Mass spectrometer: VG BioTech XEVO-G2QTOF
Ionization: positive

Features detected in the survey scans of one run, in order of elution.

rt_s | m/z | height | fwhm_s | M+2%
312 | 646.253 | 1.2e3 | 4 | -
312 | 547.214 | 1.1e3 | 2 | -
312 | 563.209 | 8.0e2 | 2 | -
312 | 623.129 | 6.1e2 | 3 | -
312 | 513.194 | 4.8e2 | 2 | -
312 | 1019.391 | 4.3e2 | 2 | -
313 | 628.171 | 8.6e2 | 2 | -
313 | 1117.356 | 5.5e2 | 2 | -
314 | 547.219 | 1.2e3 | 4 | -
314 | 628.189 | 8.3e2 | 3 | -
314 | 647.249 | 5.0e2 | 2 | -
314 | 643.287 | 9.2e2 | 1 | -
314 | 1155.369 | 8.1e2 | 3 | 30
314 | 492.178 | 8.6e2 | 1 | -
314 | 1118.323 | 5.4e2 | 2 | -
314 | 301.217 | 4.9e2 | 2 | -
314 | 1117.337 | 1.2e3 | 2 | -
314 | 530.197 | 8.0e2 | 2 | -
314 | 595.181 | 6.2e2 | 3 | -
314 | 1235.330 | 4.7e2 | 2 | -
314 | 247.171 | 4.7e2 | 2 | -
314 | 1019.379 | 4.2e2 | 2 | -
314 | 724.353 | 8.8e2 | 2 | -
314 | 1139.376 | 1.2e3 | 1 | -
314 | 484.202 | 8.4e2 | 1 | -
314 | 632.229 | 7.2e2 | 1 | -
314 | 1155.346 | 5.3e2 | 1 | -
314 | 1236.336 | 6.1e2 | 1 | -
314 | 573.136 | 4.6e2 | 1 | -
314 | 598.208 | 7.7e2 | 3 | -
314 | 1155.388 | 7.5e2 | 1 | -
314 | 1120.354 | 5.5e2 | 1 | -
315 | 135.117 | 6.6e2 | 3 | -
315 | 1235.346 | 4.8e2 | 1 | -
315 | 1218.320 | 4.3e2 | 1 | -
315 | 467.168 | 5.8e2 | 1 | -
315 | 475.175 | 5.5e2 | 1 | -
315 | 527.185 | 5.3e2 | 1 | -
315 | 632.203 | 5.4e2 | 1 | -
315 | 301.215 | 5.0e2 | 3 | -
315 | 881.289 | 4.7e2 | 3 | -
315 | 466.183 | 6.2e2 | 2 | -
315 | 1140.375 | 5.1e2 | 2 | -
315 | 612.173 | 5.0e2 | 1 | -
315 | 627.179 | 1.2e3 | 1 | -
315 | 636.328 | 7.6e2 | 1 | -
315 | 573.147 | 6.4e2 | 3 | -
315 | 467.201 | 5.8e2 | 2 | -
315 | 632.185 | 4.5e2 | 1 | -
315 | 608.171 | 5.6e2 | 1 | -
315 | 594.157 | 1.2e3 | 4 | -
315 | 1218.331 | 6.3e2 | 1 | -
315 | 491.180 | 5.3e2 | 1 | -
315 | 475.166 | 4.3e2 | 2 | -
316 | 1117.366 | 4.7e2 | 2 | -
316 | 761.280 | 6.5e2 | 1 | -
316 | 762.274 | 6.3e2 | 1 | -
316 | 650.197 | 8.6e2 | 1 | -
316 | 762.260 | 7.8e2 | 2 | -
316 | 287.235 | 7.3e2 | 2 | -
316 | 692.226 | 6.4e2 | 1 | -
316 | 495.199 | 7.5e2 | 1 | -
316 | 467.174 | 6.2e2 | 2 | -
316 | 1120.326 | 6.3e2 | 1 | -
317 | 621.187 | 4.4e2 | 1 | -
317 | 1021.408 | 4.4e2 | 1 | -
317 | 439.244 | 5.3e2 | 1 | -
317 | 1140.352 | 4.9e2 | 1 | -
317 | 523.198 | 4.2e2 | 1 | -
317 | 761.258 | 1.1e3 | 2 | -
317 | 565.221 | 5.9e2 | 1 | -
317 | 495.179 | 5.2e2 | 2 | -
317 | 1217.343 | 8.2e2 | 3 | -
317 | 612.161 | 4.3e2 | 1 | -
317 | 529.222 | 7.7e2 | 1 | -
317 | 655.206 | 4.6e2 | 2 | -
317 | 552.219 | 4.5e2 | 1 | -
318 | 1139.406 | 6.6e2 | 1 | -
318 | 344.160 | 5.0e2 | 1 | -
318 | 643.395 | 4.9e2 | 1 | -
318 | 1120.383 | 8.3e2 | 2 | -
318 | 484.223 | 5.6e2 | 1 | -
318 | 1120.346 | 1.1e3 | 1 | -
318 | 529.210 | 8.2e2 | 2 | -
318 | 523.219 | 8.4e2 | 1 | -
318 | 611.187 | 6.4e2 | 4 | -
318 | 553.260 | 5.5e2 | 1 | -
318 | 1022.401 | 1.2e3 | 2 | -
318 | 611.169 | 1.2e3 | 1 | -
318 | 510.191 | 1.0e3 | 1 | -
318 | 583.227 | 7.6e2 | 1 | -
318 | 691.232 | 5.6e2 | 1 | -
318 | 616.297 | 5.6e2 | 2 | -
318 | 1165.380 | 4.7e2 | 2 | -
318 | 539.213 | 5.9e2 | 1 | -
318 | 1165.358 | 4.8e2 | 1 | -
318 | 1139.390 | 4.2e2 | 1 | -
319 | 510.173 | 5.1e2 | 1 | -
319 | 595.167 | 4.6e2 | 1 | -
319 | 655.191 | 1.1e3 | 2 | -
319 | 1022.382 | 9.3e2 | 1 | -
319 | 1120.328 | 6.3e2 | 1 | -
319 | 1165.398 | 4.5e2 | 1 | -
319 | 665.127 | 4.3e2 | 1 | -
319 | 651.204 | 1.3e3 | 2 | -
319 | 510.199 | 9.9e2 | 1 | -
319 | 621.166 | 4.8e2 | 1 | -
319 | 673.226 | 1.0e3 | 1 | -
319 | 621.188 | 9.7e2 | 2 | -
319 | 611.163 | 7.2e2 | 1 | -
319 | 539.206 | 4.3e2 | 1 | -
319 | 593.165 | 1.4e3 | 1 | -
319 | 491.171 | 9.6e2 | 3 | -
319 | 655.209 | 4.3e2 | 1 | -
319 | 557.219 | 7.8e2 | 2 | -
319 | 301.213 | 5.6e2 | 2 | -
319 | 497.227 | 5.4e2 | 1 | -
319 | 616.282 | 4.2e2 | 1 | -
320 | 567.225 | 8.7e2 | 1 | -
320 | 513.191 | 7.3e2 | 1 | -
320 | 639.208 | 6.5e2 | 0 | -
320 | 621.181 | 8.5e2 | 2 | -
320 | 247.174 | 6.4e2 | 0 | -
320 | 610.719 | 4.8e2 | 1 | -
320 | 612.249 | 1.0e3 | 1 | -
320 | 632.291 | 4.8e2 | 1 | -
320 | 497.214 | 7.3e2 | 1 | -
320 | 640.212 | 4.7e2 | 2 | -
320 | 307.169 | 1.1e3 | 1 | -
320 | 465.186 | 5.5e2 | 1 | -
320 | 632.274 | 8.2e2 | 1 | -
320 | 576.295 | 6.1e2 | 1 | -
320 | 277.125 | 5.4e2 | 2 | -
320 | 428.191 | 1.1e3 | 2 | -
320 | 125.060 | 9.2e2 | 3 | -
321 | 503.202 | 8.9e2 | 0 | -
321 | 651.204 | 5.1e2 | 1 | -
321 | 165.088 | 4.3e2 | 1 | -
321 | 276.626 | 9.6e2 | 3 | -
321 | 614.215 | 6.0e2 | 2 | -
321 | 428.177 | 5.3e2 | 2 | -
321 | 638.193 | 4.7e2 | 1 | -
321 | 219.176 | 6.9e2 | 2 | -
321 | 307.175 | 6.4e2 | 1 | -
321 | 306.634 | 5.8e2 | 1 | -
321 | 429.192 | 4.5e2 | 2 | -
321 | 613.267 | 8.0e2 | 1 | -
321 | 503.219 | 7.0e2 | 1 | -
321 | 639.177 | 5.8e2 | 1 | -
321 | 137.096 | 4.3e2 | 3 | -
321 | 579.185 | 1.3e3 | 1 | -
321 | 497.220 | 8.0e2 | 1 | -
321 | 515.224 | 6.3e2 | 1 | -
321 | 592.172 | 5.0e2 | 1 | -
321 | 202.118 | 4.9e2 | 3 | -
321 | 621.206 | 4.3e2 | 1 | -
321 | 247.170 | 1.3e3 | 3 | -
321 | 483.208 | 1.1e3 | 1 | 48
321 | 301.223 | 8.5e2 | 1 | -
321 | 465.222 | 4.5e2 | 2 | -
321 | 269.229 | 9.9e2 | 3 | -
321 | 499.201 | 8.0e2 | 1 | -
321 | 611.171 | 6.6e2 | 1 | -
321 | 299.201 | 5.9e2 | 1 | -
321 | 614.269 | 5.1e2 | 2 | -
321 | 640.191 | 4.3e2 | 1 | -
321 | 706.218 | 4.2e2 | 2 | -
321 | 618.715 | 1.2e3 | 2 | -
321 | 269.225 | 9.8e2 | 2 | -
321 | 607.145 | 8.8e2 | 1 | -
321 | 725.380 | 5.8e2 | 3 | -
321 | 588.702 | 5.6e2 | 2 | -
321 | 454.272 | 5.4e2 | 2 | -
321 | 1137.354 | 5.0e2 | 2 | -
321 | 481.224 | 4.3e2 | 1 | -
321 | 579.193 | 1.2e3 | 1 | -
321 | 628.274 | 9.1e2 | 1 | -
321 | 1170.344 | 7.5e2 | 1 | -
321 | 467.226 | 5.5e2 | 1 | -
321 | 423.284 | 4.1e2 | 1 | -
322 | 1135.359 | 7.3e2 | 3 | -
322 | 881.810 | 4.4e2 | 1 | -
322 | 930.781 | 4.3e2 | 2 | -
322 | 301.217 | 1.1e3 | 1 | -
322 | 428.196 | 7.6e2 | 2 | -
322 | 629.260 | 6.7e2 | 2 | -
322 | 930.800 | 4.8e2 | 2 | -
322 | 613.277 | 4.8e2 | 1 | -
322 | 435.259 | 4.4e2 | 1 | -
322 | 646.272 | 1.3e3 | 3 | -
322 | 595.182 | 1.2e3 | 1 | -
322 | 1155.375 | 7.4e2 | 3 | -
322 | 1054.390 | 6.9e2 | 1 | -
322 | 607.154 | 1.1e3 | 2 | -
322 | 201.164 | 9.4e2 | 3 | -
322 | 1137.375 | 5.7e2 | 2 | -
322 | 580.192 | 4.2e2 | 1 | -
322 | 646.284 | 7.8e2 | 1 | -
322 | 441.293 | 5.8e2 | 1 | -
322 | 491.176 | 5.2e2 | 2 | -
322 | 441.300 | 5.6e2 | 2 | -
322 | 276.631 | 4.2e2 | 1 | -
322 | 1154.371 | 8.5e2 | 1 | -
322 | 453.253 | 7.6e2 | 1 | -
322 | 579.206 | 7.2e2 | 1 | -
322 | 595.161 | 5.5e2 | 1 | -
322 | 175.148 | 4.9e2 | 3 | -
323 | 287.237 | 6.8e2 | 2 | -
323 | 1071.401 | 6.0e2 | 1 | -
323 | 512.220 | 5.6e2 | 2 | -
323 | 495.212 | 7.3e2 | 1 | -
323 | 485.206 | 5.3e2 | 2 | -
323 | 299.205 | 4.5e2 | 1 | -
323 | 593.157 | 1.1e3 | 1 | -
323 | 647.267 | 5.2e2 | 1 | -
323 | 586.214 | 5.0e2 | 1 | -
323 | 613.189 | 5.0e2 | 1 | -
323 | 1252.306 | 6.3e2 | 1 | -
323 | 1035.363 | 5.7e2 | 2 | -
323 | 1134.338 | 5.3e2 | 1 | -
323 | 1054.415 | 5.0e2 | 2 | -
323 | 441.308 | 4.9e2 | 1 | -
323 | 465.228 | 4.2e2 | 2 | -
323 | 1055.369 | 6.1e2 | 2 | -
323 | 608.145 | 4.9e2 | 1 | -
323 | 247.166 | 4.4e2 | 1 | -
323 | 628.272 | 7.0e2 | 1 | -
323 | 1054.348 | 8.6e2 | 3 | -
323 | 503.214 | 7.5e2 | 1 | -
324 | 628.156 | 5.0e2 | 2 | -
324 | 628.256 | 1.0e3 | 1 | -
324 | 1071.406 | 9.7e2 | 2 | -
324 | 586.235 | 9.0e2 | 3 | -
324 | 530.210 | 5.3e2 | 1 | -
324 | 1055.399 | 5.3e2 | 2 | -
324 | 691.223 | 4.9e2 | 1 | -
324 | 672.230 | 4.5e2 | 1 | -
324 | 1252.321 | 8.3e2 | 1 | -
324 | 1133.326 | 7.3e2 | 2 | -
324 | 646.264 | 6.7e2 | 1 | -
324 | 568.234 | 1.2e3 | 1 | -
324 | 672.199 | 5.5e2 | 1 | -
324 | 499.211 | 7.9e2 | 1 | -
324 | 593.181 | 8.4e2 | 1 | -
324 | 1290.322 | 6.1e2 | 1 | -
324 | 639.187 | 4.5e2 | 2 | -
324 | 548.212 | 4.4e2 | 1 | -
324 | 219.173 | 1.1e3 | 2 | -
324 | 201.167 | 9.9e2 | 2 | -
325 | 691.242 | 5.5e2 | 1 | -
325 | 512.195 | 5.9e2 | 2 | -
325 | 219.175 | 1.3e3 | 3 | -
325 | 1154.328 | 6.3e2 | 1 | -
325 | 1291.324 | 4.7e2 | 1 | -
325 | 667.191 | 1.2e3 | 1 | -
325 | 547.198 | 1.1e3 | 1 | -
325 | 692.246 | 4.4e2 | 1 | -
325 | 201.163 | 1.1e3 | 1 | -
325 | 530.201 | 7.1e2 | 4 | -
325 | 608.153 | 7.0e2 | 1 | -
325 | 1055.385 | 5.5e2 | 1 | -
325 | 1072.413 | 5.7e2 | 1 | -
325 | 1154.350 | 1.2e3 | 5 | -
325 | 1251.266 | 6.1e2 | 1 | -
326 | 1035.377 | 4.7e2 | 1 | -
326 | 481.220 | 4.1e2 | 1 | -
326 | 690.213 | 1.4e3 | 1 | -
326 | 1252.344 | 4.9e2 | 2 | -
326 | 667.212 | 5.8e2 | 1 | -
326 | 567.224 | 4.3e2 | 1 | -
326 | 667.182 | 9.5e2 | 1 | -
326 | 1071.421 | 5.5e2 | 2 | -
326 | 1035.367 | 5.2e2 | 1 | -
326 | 500.203 | 4.3e2 | 1 | -
326 | 511.200 | 8.1e2 | 1 | -
327 | 1170.391 | 1.1e3 | 3 | -
327 | 1071.373 | 1.1e3 | 2 | -
327 | 1072.389 | 7.2e2 | 2 | -
327 | 1290.348 | 6.6e2 | 3 | 28
327 | 547.193 | 6.4e2 | 2 | -
327 | 1171.352 | 1.1e3 | 1 | -
327 | 1154.378 | 9.7e2 | 1 | -
327 | 1252.320 | 8.3e2 | 1 | -
327 | 317.196 | 4.9e2 | 4 | -
327 | 667.198 | 9.4e2 | 1 | -
327 | 163.039 | 5.1e2 | 0 | -
327 | 1071.388 | 1.2e3 | 3 | -
327 | 1290.325 | 5.6e2 | 2 | -
327 | 219.173 | 4.9e2 | 1 | -
327 | 527.128 | 4.3e2 | 2 | -
327 | 1054.416 | 6.4e2 | 1 | -
327 | 1252.342 | 5.2e2 | 1 | -
327 | 1133.354 | 4.5e2 | 2 | -
327 | 1171.367 | 1.1e3 | 2 | -
327 | 494.296 | 8.1e2 | 1 | -
327 | 634.298 | 4.4e2 | 1 | -
327 | 1251.286 | 9.2e2 | 1 | -
327 | 579.192 | 7.4e2 | 1 | -
327 | 547.215 | 1.1e3 | 2 | -
328 | 566.206 | 9.2e2 | 1 | -
328 | 1053.393 | 1.3e3 | 1 | -
328 | 503.211 | 4.2e2 | 0 | -
328 | 263.165 | 9.7e2 | 2 | -
328 | 487.195 | 5.2e2 | 1 | -
328 | 127.039 | 4.5e2 | 4 | -
328 | 295.103 | 8.8e2 | 3 | -
328 | 466.263 | 8.3e2 | 2 | -
328 | 668.184 | 4.5e2 | 1 | -
328 | 530.188 | 4.5e2 | 0 | -
328 | 674.240 | 5.1e2 | 1 | -
328 | 608.157 | 5.3e2 | 2 | -
328 | 481.194 | 5.2e2 | 2 | -
328 | 1071.419 | 4.3e2 | 1 | -
329 | 295.106 | 7.4e2 | 1 | -
329 | 1072.403 | 5.7e2 | 1 | -
329 | 494.301 | 8.7e2 | 2 | -
329 | 466.269 | 7.3e2 | 1 | -
329 | 1290.337 | 5.7e2 | 1 | -
329 | 163.059 | 4.3e2 | 1 | -
329 | 579.187 | 7.1e2 | 2 | -
329 | 566.218 | 8.3e2 | 2 | -
329 | 493.196 | 4.9e2 | 1 | -
329 | 586.230 | 8.3e2 | 6 | -
329 | 569.221 | 5.4e2 | 1 | -
329 | 163.040 | 5.0e2 | 0 | -
329 | 295.098 | 5.4e2 | 1 | -
329 | 493.183 | 5.3e2 | 1 | -
330 | 608.150 | 5.0e2 | 1 | -
330 | 1170.379 | 1.1e3 | 1 | -
330 | 1053.413 | 6.6e2 | 1 | -
330 | 499.205 | 9.8e2 | 1 | -
330 | 568.232 | 9.5e2 | 2 | -
330 | 1170.330 | 8.5e2 | 1 | -
330 | 566.211 | 7.8e2 | 2 | -
331 | 1071.408 | 7.6e2 | 2 | -
331 | 1170.356 | 1.3e3 | 3 | -
331 | 1169.319 | 8.9e2 | 1 | -
331 | 667.181 | 7.9e2 | 2 | -
331 | 493.190 | 6.1e2 | 1 | -
331 | 295.205 | 5.1e2 | 2 | -
331 | 568.212 | 1.1e3 | 1 | -
331 | 579.197 | 6.3e2 | 0 | -
331 | 247.168 | 6.2e2 | 1 | -
331 | 563.192 | 4.9e2 | 2 | -
331 | 628.169 | 4.4e2 | 1 | -
331 | 493.175 | 5.0e2 | 1 | -
332 | 622.210 | 5.0e2 | 1 | -
332 | 579.189 | 4.7e2 | 1 | -
332 | 269.226 | 4.7e2 | 1 | -
332 | 249.191 | 6.4e2 | 1 | -
332 | 634.307 | 8.6e2 | 1 | -
332 | 525.270 | 7.1e2 | 2 | -
332 | 249.185 | 6.5e2 | 1 | -
332 | 1250.340 | 1.4e3 | 1 | -
332 | 565.199 | 1.2e3 | 1 | -
332 | 499.198 | 7.4e2 | 1 | -
332 | 622.198 | 4.6e2 | 1 | -
333 | 495.202 | 5.7e2 | 2 | -
333 | 763.127 | 4.5e2 | 2 | -
333 | 607.136 | 4.4e2 | 1 | -
333 | 630.279 | 8.9e2 | 2 | -
333 | 1251.316 | 8.5e2 | 1 | -
333 | 525.265 | 7.2e2 | 2 | -
333 | 667.204 | 5.8e2 | 2 | -
333 | 622.220 | 5.3e2 | 1 | -
333 | 1154.346 | 4.3e2 | 1 | -
333 | 634.302 | 5.7e2 | 2 | -
333 | 628.158 | 4.2e2 | 4 | -
333 | 546.187 | 8.1e2 | 1 | -
333 | 568.223 | 7.7e2 | 2 | -
333 | 630.273 | 9.4e2 | 1 | -
333 | 607.153 | 8.2e2 | 3 | -
334 | 511.192 | 7.7e2 | 1 | -
334 | 607.145 | 7.6e2 | 1 | -
334 | 482.228 | 6.5e2 | 2 | -
334 | 566.212 | 4.6e2 | 1 | -
334 | 1053.373 | 4.8e2 | 1 | -
334 | 588.259 | 4.3e2 | 2 | -
334 | 1251.332 | 4.4e2 | 1 | -
334 | 622.203 | 5.0e2 | 2 | -
334 | 621.207 | 9.1e2 | 1 | -
334 | 667.188 | 6.3e2 | 1 | -
334 | 482.219 | 4.7e2 | 1 | -
334 | 1249.319 | 1.2e3 | 1 | -
334 | 511.203 | 6.6e2 | 1 | -
334 | 499.194 | 6.4e2 | 2 | -
334 | 163.040 | 4.2e2 | 2 | -
334 | 565.229 | 5.9e2 | 1 | -
335 | 547.218 | 4.8e2 | 2 | -
335 | 525.271 | 7.2e2 | 1 | -
335 | 630.266 | 6.9e2 | 1 | -
335 | 491.175 | 1.2e3 | 1 | -
335 | 568.220 | 5.5e2 | 1 | -
335 | 625.254 | 7.9e2 | 2 | -
335 | 1295.154 | 5.0e2 | 1 | -
335 | 763.125 | 4.6e2 | 1 | -
335 | 1169.369 | 4.2e2 | 1 | -
335 | 547.206 | 7.3e2 | 1 | -
335 | 511.190 | 1.1e3 | 3 | -
336 | 666.196 | 6.9e2 | 2 | -
